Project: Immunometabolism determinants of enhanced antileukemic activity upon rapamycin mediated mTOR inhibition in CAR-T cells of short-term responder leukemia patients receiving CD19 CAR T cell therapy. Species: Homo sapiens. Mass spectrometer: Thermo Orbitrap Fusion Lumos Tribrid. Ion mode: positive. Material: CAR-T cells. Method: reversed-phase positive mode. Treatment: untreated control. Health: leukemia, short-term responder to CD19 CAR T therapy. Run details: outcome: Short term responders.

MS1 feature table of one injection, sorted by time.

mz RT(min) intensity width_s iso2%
147.1168 15.48 7.1e5 88 -
512.3063 15.48 5.4e5 16 -
194.1176 15.48 5.4e5 3 -
101.5087 15.48 5.3e5 2 -
398.3630 15.49 2.1e6 7 -
363.3259 15.49 2.0e6 8 -
151.0754 15.49 7.7e5 43 -
403.3187 15.49 7.3e5 5 -
405.2663 15.49 6.8e5 11 -
550.3224 15.49 6.5e5 21 -
207.0175 15.49 5.0e5 6 -
456.3686 15.49 4.9e5 6 -
400.2327 15.49 4.7e5 5 -
307.2635 15.50 5.0e5 5 -
427.2699 15.50 4.7e5 6 -
388.2553 15.50 4.4e5 6 -
700.3735 15.51 1.8e6 4 -
728.4053 15.51 1.5e6 5 -
113.0167 15.51 9.7e5 37 -
158.1540 15.51 7.4e5 22 -
399.2377 15.51 6.9e5 54 -
151.1481 15.51 5.8e5 14 -
243.1228 15.51 5.3e5 10 -
568.4571 15.51 4.8e5 5 -
124.0838 15.52 1.3e6 128 -
181.1224 15.52 1.3e6 147 -
292.1758 15.52 1.2e6 64 -
163.1117 15.52 1.1e6 136 -
195.1016 15.52 1.1e6 165 -
492.2805 15.52 9.9e5 108 -
133.1011 15.52 9.8e5 143 -
422.2387 15.52 9.5e5 89 -
452.2492 15.52 9.2e5 107 -
301.1646 15.52 7.2e5 16 -
393.2654 15.52 6.7e5 8 -
263.1641 15.52 6.7e5 5 -
420.2231 15.52 6.4e5 13 -
153.0547 15.52 5.6e5 20 -
267.1208 15.52 5.5e5 7 -
374.2901 15.52 5.4e5 13 -
250.1439 15.52 4.9e5 6 -
316.2484 15.52 4.3e5 5 -
139.1117 15.55 1.7e6 111 -
123.1167 15.55 1.3e6 113 -
109.1011 15.55 9.7e5 169 -
214.2529 15.55 8.2e5 97 -
413.2157 15.55 7.7e5 35 -
100.0139 15.55 6.3e5 12 -
540.4631 15.55 6.2e5 8 -
816.2146 15.55 6.2e5 6 -
205.1223 15.55 6.1e5 75 -
878.2819 15.56 1.3e6 10 85
512.4317 15.56 7.5e5 39 -
453.2099 15.56 7.0e5 6 -
335.2226 15.56 6.5e5 9 -
111.0440 15.56 5.8e5 13 -
539.2831 15.57 6.2e5 11 -
271.1903 15.57 5.8e5 3 -
458.2750 15.57 5.4e5 10 -
167.0703 15.57 5.2e5 9 -
377.2294 15.58 2.0e6 5 -
1074.3047 15.58 1.6e6 27 -
409.2015 15.58 1.4e6 5 -
446.3114 15.58 6.3e5 5 -
284.1857 15.58 4.7e5 6 -
110.0200 15.59 1.6e6 33 -
454.2648 15.59 1.3e6 57 -
222.1491 15.59 1.1e6 95 -
430.2801 15.59 8.3e5 73 -
286.2015 15.59 6.4e5 15 -
402.2850 15.59 5.7e5 20 -
313.2012 15.59 5.5e5 11 -
194.1540 15.59 5.4e5 16 -
504.2811 15.59 5.4e5 9 -
488.3219 15.59 4.8e5 7 -
479.4098 15.59 4.7e5 3 -
135.1168 15.60 1.1e6 153 -
352.1966 15.60 1.1e6 76 -
1148.3230 15.60 8.1e5 20 -
480.2804 15.60 7.7e5 56 -
125.0902 15.60 7.6e5 10 -
474.2700 15.60 7.4e5 12 -
127.0753 15.60 7.0e5 76 -
647.4219 15.60 5.6e5 7 -
200.2373 15.60 4.8e5 8 -
125.0596 15.61 1.4e6 145 -
716.5524 15.61 1.4e6 6 -
159.1168 15.61 1.1e6 133 -
1075.3037 15.61 1.1e6 33 -
225.1123 15.61 9.2e5 86 -
249.1485 15.61 7.6e5 97 -
109.0648 15.61 7.1e5 131 -
772.5494 15.61 5.8e5 3 -
115.9641 15.61 4.3e5 9 -
672.5262 15.62 2.0e6 6 -
396.2228 15.62 1.2e6 95 -
404.2282 15.62 1.1e6 89 -
258.1700 15.62 9.6e5 99 -
520.3120 15.62 7.9e5 16 -
165.1134 15.62 6.2e5 8 -
390.2848 15.62 5.7e5 7 -
528.4258 15.62 5.5e5 17 -
277.1796 15.62 5.5e5 3 -
387.2373 15.62 5.3e5 6 -
283.1905 15.63 6.4e5 17 -
452.2855 15.63 6.4e5 19 -
458.3848 15.63 4.7e5 3 -
410.2387 15.64 1.2e6 98 -
131.0702 15.64 9.5e5 110 -
466.2646 15.64 9.5e5 98 -
413.1784 15.64 7.0e5 10 -
443.2635 15.64 6.2e5 15 -
499.2892 15.64 6.0e5 7 -
272.1494 15.65 1.4e6 102 -
446.2751 15.65 1.3e6 51 -
494.2961 15.65 1.2e6 70 -
125.0960 15.65 1.0e6 105 -
239.1644 15.65 1.0e6 81 -
364.1967 15.65 9.2e5 89 -
395.2048 15.65 8.7e5 18 -
673.5297 15.65 7.6e5 5 -
194.1176 15.65 6.5e5 8 -
368.2278 15.65 6.1e5 4 -
467.2250 15.65 5.4e5 4 -
456.2804 15.65 5.4e5 8 -
535.3971 15.65 5.0e5 7 -
235.1326 15.66 1.8e6 6 -
141.0910 15.66 1.7e6 116 -
167.1066 15.66 1.7e6 103 -
378.2486 15.66 1.6e6 53 -
151.0866 15.66 1.3e6 98 -
500.4310 15.66 1.1e6 27 -
105.9536 15.66 1.1e6 23 -
401.1786 15.66 9.3e5 18 -
397.2221 15.66 9.3e5 23 -
383.1678 15.66 8.3e5 17 -
293.1367 15.66 7.5e5 6 -
477.2303 15.66 7.3e5 5 -
371.1680 15.66 6.8e5 7 -
496.3118 15.66 6.3e5 9 -
276.1441 15.66 6.3e5 7 -
400.2693 15.66 6.3e5 10 -
463.3770 15.66 6.1e5 5 -
395.1678 15.66 5.4e5 4 -
555.2774 15.66 5.4e5 7 -
529.2621 15.66 5.3e5 4 -
330.1610 15.66 5.3e5 5 -
332.2069 15.67 2.2e6 75 -
390.2488 15.67 2.1e6 61 -
438.2699 15.67 1.7e6 57 -
359.2442 15.67 1.3e6 3 -
223.1331 15.67 1.0e6 23 -
490.3012 15.67 9.9e5 45 -
481.2409 15.67 9.5e5 16 -
427.1940 15.67 9.4e5 10 -
453.2476 15.67 7.6e5 8 -
287.1486 15.67 7.3e5 18 -
469.2411 15.67 7.1e5 26 -
161.0961 15.67 7.0e5 35 -
556.4576 15.67 6.8e5 22 -
630.1917 15.67 6.6e5 7 -
444.2592 15.67 6.3e5 5 -
810.5988 15.67 6.3e5 5 -
426.2335 15.67 6.2e5 6 -
478.2648 15.67 6.1e5 16 -
437.3626 15.67 5.8e5 8 -
416.3007 15.67 5.6e5 3 -
531.2784 15.67 5.4e5 4 -
445.2415 15.67 4.7e5 6 -
464.2854 15.68 1.5e6 59 -
394.2436 15.68 1.4e6 77 -
460.2908 15.68 1.2e6 54 -
426.2700 15.68 1.2e6 15 -
522.3272 15.68 8.1e5 39 -
453.2098 15.68 7.7e5 5 -
518.3332 15.68 7.7e5 29 -
423.1992 15.68 7.5e5 13 -
372.2743 15.68 6.4e5 42 -
488.3220 15.68 6.3e5 17 -
393.2657 15.68 6.0e5 7 -
684.2026 15.68 5.8e5 9 -
511.2512 15.68 5.3e5 16 -
436.2542 15.69 2.1e6 110 -
410.2751 15.69 1.4e6 53 -
436.3997 15.69 1.3e6 5 -
457.3501 15.69 1.2e6 5 -
111.5219 15.69 1.2e6 26 -
413.3243 15.69 8.3e5 7 -
515.2463 15.69 8.2e5 7 -
157.0859 15.69 8.0e5 96 -
557.2934 15.69 7.5e5 4 -
315.1803 15.69 7.3e5 58 -
541.2986 15.69 7.2e5 23 -
465.2465 15.69 7.1e5 5 -
481.2796 15.69 6.7e5 12 -
480.3169 15.69 6.4e5 5 -
483.2954 15.69 6.2e5 7 -
339.2165 15.69 6.1e5 26 -
123.1023 15.69 6.0e5 4 -
429.2098 15.69 5.6e5 6 -
